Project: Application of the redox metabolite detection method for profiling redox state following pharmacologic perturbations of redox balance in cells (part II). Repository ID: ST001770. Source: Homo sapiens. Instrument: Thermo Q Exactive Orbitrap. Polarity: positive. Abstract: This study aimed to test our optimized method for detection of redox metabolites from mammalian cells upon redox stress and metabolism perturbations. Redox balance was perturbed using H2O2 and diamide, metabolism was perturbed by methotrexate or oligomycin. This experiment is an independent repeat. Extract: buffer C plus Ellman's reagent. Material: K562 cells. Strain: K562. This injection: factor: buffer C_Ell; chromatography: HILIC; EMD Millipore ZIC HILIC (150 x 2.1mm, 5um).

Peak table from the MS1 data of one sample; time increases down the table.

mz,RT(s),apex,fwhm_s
192.050,696,2.1e5,13
262.906,696,2.0e5,31
180.086,696,1.4e5,79
436.865,696,5.9e4,22
458.847,696,5.8e4,11
414.883,696,5.5e4,22
261.120,696,5.3e4,20
72.081,696,4.6e4,37
259.956,696,4.6e4,20
142.948,698,5.1e5,33
164.930,698,1.0e5,31
768.078,698,5.7e4,20
382.865,698,5.5e4,22
275.934,698,5.5e4,26
179.990,698,4.8e4,17
128.953,698,4.7e4,24
205.154,700,6.2e5,17
234.076,700,2.7e5,37
635.140,700,1.8e5,17
158.096,700,8.7e4,228
282.221,700,5.7e4,144
613.157,702,8.9e5,17
238.037,702,3.3e5,11
201.983,702,2.4e5,13
467.996,702,1.9e5,15
212.091,702,1.4e5,9
332.911,702,7.6e4,11
307.584,702,6.5e4,17
173.103,702,5.3e4,15
168.989,705,5.7e5,11
307.082,705,3.6e5,11
212.953,705,3.1e5,13
454.096,705,3.1e5,13
158.165,705,2.9e5,48
150.979,705,2.8e5,11
190.971,705,2.5e5,11
619.165,705,1.7e5,13
489.964,705,1.0e5,17
218.984,705,9.2e4,41
186.016,705,6.5e4,9
